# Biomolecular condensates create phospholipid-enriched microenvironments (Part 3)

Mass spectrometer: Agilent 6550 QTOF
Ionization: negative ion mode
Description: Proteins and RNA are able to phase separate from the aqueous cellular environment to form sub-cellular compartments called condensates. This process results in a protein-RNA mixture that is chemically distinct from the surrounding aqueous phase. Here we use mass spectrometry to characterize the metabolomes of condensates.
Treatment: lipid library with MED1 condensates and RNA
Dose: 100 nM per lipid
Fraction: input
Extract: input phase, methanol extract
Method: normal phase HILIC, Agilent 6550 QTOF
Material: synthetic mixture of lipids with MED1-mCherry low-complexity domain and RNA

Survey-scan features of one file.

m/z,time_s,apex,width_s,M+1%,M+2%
449.098,38,7.1e4,7,-,-
139.004,39,4.3e5,15,-,-
298.035,39,1.2e5,15,-,-
162.983,39,9.6e4,16,-,-
435.081,39,5.4e4,10,-,-
389.015,39,5.3e4,15,-,-
194.990,39,5.2e4,15,-,-
130.945,39,4.8e4,15,-,-
130.993,39,4.8e4,15,-,-
143.108,39,3.8e4,14,-,-
248.974,40,2.1e6,17,-,-
391.009,40,7.0e5,16,24,8
232.925,40,5.1e5,16,-,-
605.155,40,4.4e5,16,23,-
283.264,40,3.9e5,16,20,-
172.958,40,2.1e5,16,-,-
233.154,40,1.6e5,16,-,-
155.002,40,1.2e5,17,-,-
379.251,40,1.1e5,14,26,-
309.171,40,1.1e5,19,-,-
292.945,40,1.1e5,14,-,-
335.046,40,1.0e5,16,-,-
292.891,40,1.0e5,15,-,-
227.201,40,1.0e5,16,-,-
239.128,40,9.5e4,15,-,-
351.220,40,9.2e4,18,-,-
233.925,40,8.9e4,15,-,-
170.082,40,8.8e4,15,-,-
310.902,40,7.8e4,15,-,-
256.236,40,7.5e4,15,-,-
234.922,40,7.3e4,15,-,-
118.993,40,5.5e4,15,-,-
223.134,40,5.2e4,15,-,-
241.108,40,5.0e4,14,-,-
72.993,40,4.6e4,15,-,-
352.217,40,4.6e4,13,-,-
215.067,40,4.5e4,15,-,-
199.170,40,4.2e4,14,-,-
277.180,40,3.8e4,14,-,-
220.989,40,3.7e4,14,-,-
291.087,41,2.5e7,18,25,4
145.038,41,2.9e6,15,3,-
123.044,41,3.9e5,16,-,-
145.540,41,2.7e5,16,-,-
351.049,41,1.7e5,15,-,-
369.060,41,1.5e5,14,-,-
194.906,41,1.4e5,15,-,-
94.995,41,9.4e4,16,-,-
621.130,41,6.7e4,16,-,-
187.072,41,6.5e4,15,-,-
158.106,41,5.9e4,15,-,-
138.020,41,5.4e4,15,-,-
290.099,41,5.4e4,15,-,-
473.032,41,5.2e4,13,-,-
188.983,41,5.1e4,16,-,-
157.123,41,4.8e4,15,-,-
143.082,41,4.4e4,14,-,-
171.139,41,4.2e4,14,-,-
247.093,42,1.4e5,16,-,-
249.975,44,5.1e4,15,-,-
273.072,46,1.2e5,16,-,-
123.545,47,4.8e4,13,-,-
421.226,52,1.9e5,7,-,-
293.179,52,1.3e5,8,-,-
307.195,52,5.3e4,5,-,-
323.187,52,4.5e4,4,-,-
325.185,53,2.3e6,24,18,5
339.200,53,1.5e6,22,21,5
265.148,53,5.5e5,10,15,-
417.210,53,1.2e5,20,-,-
98.949,53,1.0e5,10,-,-
591.033,53,7.7e4,9,-,-
279.163,53,7.2e4,9,-,-
314.938,53,4.4e4,10,-,-
299.947,54,4.1e6,13,-,-
300.941,54,3.6e6,13,4,1
617.276,54,1.5e6,18,30,10
631.291,54,9.1e5,17,30,10
294.952,54,9.4e4,13,-,-
571.253,54,4.3e4,7,-,-
603.260,55,1.4e6,19,30,9
280.953,55,9.9e5,15,5,5
589.243,55,3.8e5,22,30,10
557.238,55,3.2e5,13,26,-
436.960,55,8.5e4,16,-,-
709.300,55,7.2e4,17,-,-
585.269,55,6.1e4,11,-,-
713.316,55,5.9e4,12,-,-
260.947,55,4.8e4,14,-,-
643.950,55,4.0e4,5,-,-
598.893,56,7.2e4,7,-,-
728.047,56,7.1e4,11,-,-
615.920,57,7.1e5,8,10,10
437.954,57,8.3e4,16,-,-
435.958,58,9.3e5,17,-,-
421.942,58,8.3e4,16,-,-
298.948,58,2.5e7,20,-,-
418.974,58,5.8e4,16,-,-
489.277,60,7.7e4,20,-,-
318.980,60,4.9e4,15,-,-
368.977,60,4.9e4,16,-,-
462.963,61,4.1e4,17,-,-
665.390,62,4.7e4,16,-,-
168.990,63,1.3e5,22,-,-
651.375,63,8.7e4,17,43,-
623.344,64,6.9e4,17,39,-
311.169,65,2.3e6,24,18,5
297.153,65,7.6e5,23,19,-
637.359,65,9.6e4,17,41,-
212.980,65,4.9e4,21,-,-
216.967,68,1.1e5,19,-,-
417.074,69,4.2e4,13,-,-
328.895,70,6.9e4,13,-,-
298.035,70,3.8e4,10,-,-
124.985,71,5.4e4,14,-,-
396.146,71,4.3e4,10,-,-
403.066,72,4.3e5,19,14,7
309.101,72,1.7e5,5,15,-
499.102,72,1.1e5,13,25,-
282.040,72,4.6e4,15,-,-
110.976,73,5.0e5,10,-,-
207.012,73,2.5e5,12,11,7
161.914,73,2.5e5,8,-,-
146.967,73,9.6e4,11,-,-
391.008,73,3.8e4,13,-,-
248.974,74,1.6e6,41,2,-
169.017,74,8.2e4,7,-,-
180.842,74,4.0e4,4,-,-
178.844,74,3.8e4,4,-,-
133.992,75,2.7e6,5,4,4
171.011,75,3.7e5,6,8,-
80.965,75,1.6e5,5,-,-
268.991,75,1.6e5,4,-,-
185.027,75,1.2e5,6,-,-
162.983,75,8.1e4,7,-,-
200.003,75,6.4e4,5,-,-
349.096,75,6.3e4,7,18,-
140.986,75,4.3e4,5,-,-
118.993,75,4.1e4,9,-,-
485.283,76,4.6e6,5,29,5
112.986,76,6.1e5,6,-,-
473.282,76,1.6e5,18,31,-
68.996,76,1.2e5,5,-,-
463.099,76,1.0e5,7,21,-
144.992,76,6.8e4,6,-,-
201.040,76,3.8e4,4,-,-
426.083,77,1.7e6,7,16,6
777.373,77,3.1e5,5,42,12
154.064,77,6.7e4,5,-,-
155.071,77,4.5e4,5,-,-
218.986,77,4.4e4,6,-,-
493.078,77,4.1e4,24,-,-
681.267,78,4.6e4,7,34,-
946.350,79,7.5e5,9,58,18
653.240,79,5.5e4,6,39,-
625.213,79,4.4e4,7,49,-
724.975,79,3.7e4,6,-,-
801.985,80,1.2e6,5,19,11
919.330,80,6.5e5,8,55,47
183.004,80,5.6e4,7,-,-
783.994,80,5.0e4,5,-,-
522.322,80,4.9e4,7,34,-
774.965,81,1.7e5,8,20,43
495.303,81,4.3e4,7,33,-
233.155,83,1.1e5,9,18,-
239.129,83,5.0e4,10,-,-
337.142,84,3.8e4,4,-,-
283.265,85,5.0e5,5,20,-
390.240,85,2.5e5,7,25,-
426.216,85,1.6e5,8,28,35
453.235,85,1.2e5,6,25,-
519.251,85,1.2e5,7,35,39
319.239,85,1.1e5,6,-,-
860.534,85,4.2e4,9,59,-
437.241,86,2.1e6,8,22,4
61.988,86,1.6e6,12,-,-
255.234,86,9.8e5,5,16,-
281.249,86,3.7e5,4,-,-
200.990,86,1.7e5,34,-,-
317.225,86,1.0e5,4,-,-
393.277,86,8.8e4,9,21,34
279.233,86,8.3e4,3,-,-
214.970,86,5.5e4,17,-,-
486.228,86,4.9e4,10,30,-
135.895,86,4.1e4,23,-,-
410.222,87,5.1e6,9,21,31
372.304,87,6.0e5,9,26,34
242.177,87,3.7e5,8,16,-
110.976,87,2.9e5,15,-,-
227.202,87,2.9e5,5,18,-
278.153,87,1.1e5,8,17,33
374.245,87,4.8e4,8,-,-
333.220,88,1.3e5,5,19,-
297.243,88,8.6e4,5,-,-
353.064,88,5.0e4,7,-,-
404.293,89,1.8e5,9,24,36
671.159,89,7.0e4,7,31,40
157.124,89,5.1e4,8,-,-
299.259,89,3.7e4,4,-,-
309.171,90,2.9e5,5,18,-
293.176,90,2.6e5,4,19,-
421.155,90,2.2e5,6,24,37
269.139,90,1.0e5,5,-,-
345.149,90,9.7e4,4,-,-
329.153,90,9.0e4,4,-,-
121.030,90,6.0e4,7,-,-
386.283,90,4.3e4,7,-,-
418.272,90,4.1e4,11,-,-
313.065,91,1.9e5,18,14,-
388.298,91,1.6e5,6,26,39
136.892,91,1.2e5,26,-,-
353.199,91,8.7e4,5,-,-
129.024,91,7.8e4,8,-,-
606.158,91,4.7e4,16,-,-
388.190,92,1.9e5,4,-,-
352.213,92,1.9e5,5,-,-
420.287,92,8.9e4,9,-,-
402.277,92,7.0e4,7,28,-
390.188,92,6.7e4,4,36,-
253.145,92,6.1e4,5,-,-
324.061,92,4.7e4,5,-,-
270.208,92,4.4e4,5,-,-
402.906,93,1.1e5,6,-,-
406.303,93,7.7e4,5,27,35
404.903,93,6.0e4,6,-,-
153.005,94,2.5e5,5,-,-
190.979,94,8.3e4,4,-,-
220.936,94,8.2e4,5,-,-
322.969,94,6.8e4,5,-,-
365.982,95,3.5e5,8,14,21
605.156,95,2.1e5,15,-,-
183.067,95,1.7e5,6,11,-
218.939,95,1.6e5,5,-,-
244.974,95,6.4e4,4,-,-
289.168,95,4.6e4,6,-,-
621.129,95,3.9e4,16,-,-
370.935,96,9.9e5,6,12,53
399.960,96,1.5e5,6,16,50
397.954,96,1.4e5,5,14,-
384.950,96,1.1e5,5,-,-
374.928,96,8.8e4,6,-,-
386.947,96,6.3e4,5,-,-
307.028,96,3.7e4,5,-,-
186.967,98,2.2e6,6,5,42
34.968,98,5.6e5,17,-,-
59.014,98,3.6e5,7,-,-
36.965,98,3.0e5,8,-,-
211.011,98,2.0e5,5,-,-
522.931,98,1.2e5,5,18,66
241.108,98,1.1e5,6,-,-
190.960,98,7.3e4,5,-,-
442.008,98,5.9e4,5,-,-
417.072,98,3.8e4,13,-,-
338.963,99,4.8e6,9,10,45
342.956,99,2.9e5,9,-,-
288.013,99,1.4e5,5,-,-
290.011,99,5.9e4,7,-,-
340.044,99,4.3e4,8,-,-
282.040,99,3.7e4,13,-,-
396.021,100,5.8e6,4,13,48
548.018,100,8.4e5,4,21,63
423.040,100,4.7e5,4,-,-
400.015,100,3.7e5,4,-,-
360.044,100,3.2e5,4,-,-
490.959,100,3.0e5,4,-,-
214.988,100,2.5e5,4,-,-
274.983,100,2.3e5,4,-,-
492.956,100,1.7e5,4,-,-
276.981,100,9.7e4,4,-,-
425.036,100,8.8e4,3,-,-
603.059,101,3.3e5,5,24,59
170.083,101,2.2e5,5,-,-
426.033,102,4.6e4,4,-,-
291.086,103,2.4e7,45,18,3
247.093,103,9.9e4,23,-,-
273.073,103,9.3e4,23,-,-
290.099,103,6.1e4,28,-,-
289.276,103,5.7e4,6,-,-
215.067,103,5.4e4,52,-,-
305.099,104,1.0e5,34,-,-
246.004,104,5.1e4,14,-,-
233.078,105,4.1e4,51,-,-
413.977,107,1.7e5,6,-,-
415.974,107,9.9e4,6,-,-
571.165,109,2.0e5,5,35,-
863.255,109,1.0e5,6,-,-
198.955,111,5.8e4,14,-,-
312.909,112,2.1e5,14,26,46
330.919,112,2.0e5,12,26,46
258.921,112,1.2e5,13,-,-
311.912,112,4.8e4,14,-,-
329.922,112,4.4e4,10,-,-
276.932,112,4.4e4,10,-,-
286.912,113,7.9e4,20,-,-
232.925,113,4.5e4,19,-,-
288.909,113,4.5e4,20,-,-
165.020,114,1.6e5,13,-,-
336.899,114,8.7e4,9,-,-
212.930,114,4.5e4,18,-,-
121.030,114,3.8e4,11,-,-
208.935,115,1.5e6,18,-,-
210.932,115,5.9e5,19,-,-
209.935,115,1.4e5,19,-,-
172.958,115,8.6e4,20,-,-
211.932,115,5.6e4,20,-,-
351.049,116,6.1e4,21,-,-
130.957,117,6.9e4,21,-,-
369.059,117,4.5e4,23,-,-
261.015,117,4.4e4,20,-,-
326.031,118,3.3e5,22,19,-
154.966,118,2.4e5,15,-,-
138.020,118,1.2e5,21,-,-
245.103,118,6.6e4,26,-,-
201.017,118,5.0e4,14,-,-
282.041,118,4.8e4,26,-,-
340.046,118,3.7e4,40,-,-
182.022,119,7.2e4,15,-,-
345.149,119,4.7e4,51,-,-
233.155,120,7.7e4,32,-,-
344.163,121,4.9e4,54,-,-
431.220,121,4.6e4,47,-,-
278.153,122,6.7e4,37,-,-
198.955,124,4.0e4,21,-,-
168.982,125,5.4e4,22,-,-
242.176,126,1.8e5,38,17,-
691.397,128,6.0e4,46,47,39
94.925,129,9.8e4,50,-,-
352.213,131,5.3e4,37,-,-
92.928,135,1.5e5,51,-,-
388.189,135,5.8e4,35,28,-
110.976,140,2.3e5,28,-,-
80.965,142,4.0e5,25,-,-
571.165,145,1.9e5,9,31,-
152.002,145,1.2e5,16,15,-
91.040,146,4.4e5,15,4,-
447.134,146,1.1e5,14,23,-
497.168,147,9.9e5,18,27,12
511.182,147,7.8e4,18,29,-
421.064,147,5.4e4,17,-,-
154.018,147,3.9e4,18,-,-
483.151,148,2.0e5,19,27,13
335.047,148,1.3e5,17,-,-
184.008,148,8.1e4,15,-,-
469.135,148,5.6e4,19,30,-
384.019,149,1.0e5,6,-,-
386.017,149,5.5e4,7,-,-
305.024,149,3.8e4,5,-,-
129.014,150,7.6e4,17,-,-
427.031,150,6.2e4,20,31,-
127.017,151,2.0e5,16,-,-
230.042,151,4.2e4,14,-,-
34.968,152,2.9e5,18,-,-
36.965,152,1.6e5,17,-,-
382.005,152,7.1e4,7,-,-
519.148,154,1.1e5,18,30,-
163.025,155,1.4e5,16,-,-
286.969,155,6.6e4,15,-,-
290.098,155,4.4e4,12,-,-
184.037,155,3.7e4,13,-,-
403.067,156,6.2e5,9,14,7
192.051,156,1.9e5,12,-,-
121.033,156,4.1e4,13,-,-
182.980,156,3.9e4,14,-,-
184.995,157,8.8e5,12,6,9
166.984,157,1.6e5,15,-,-
173.054,157,5.7e4,11,-,-
134.895,158,3.1e5,81,-,-
188.982,158,1.4e5,10,-,-
444.092,158,1.0e5,4,-,-
94.981,158,9.8e4,4,-,-
863.256,158,9.0e4,5,-,-
387.070,158,8.1e4,5,-,-
171.043,158,7.8e4,10,-,-
739.224,158,7.0e4,5,-,-
220.988,158,7.0e4,11,-,-
417.076,158,6.6e4,6,-,-
238.980,158,4.2e4,9,-,-
270.986,158,4.0e4,5,-,-
124.992,158,4.0e4,8,-,-
135.895,158,3.9e4,51,-,-
789.258,159,3.0e5,5,40,-
138.020,159,8.7e4,40,-,-
138.985,159,8.7e4,8,-,-
775.242,159,6.2e4,4,-,-
811.239,159,4.3e4,7,-,-
252.997,159,4.3e4,7,-,-
248.081,160,1.8e6,6,25,-
241.073,160,3.5e5,7,28,-
249.081,160,2.3e5,7,22,-
255.088,160,1.5e5,7,26,-
234.065,160,1.1e5,8,-,-
213.012,160,6.6e4,43,-,-
142.982,160,6.4e4,5,-,-
199.025,160,5.5e4,5,-,-
242.073,160,4.9e4,5,-,-
213.040,160,4.5e4,4,-,-
332.174,161,9.4e4,12,41,-
325.172,161,4.3e4,21,-,-
145.039,162,1.1e6,176,-,-
343.995,162,5.0e5,118,15,-
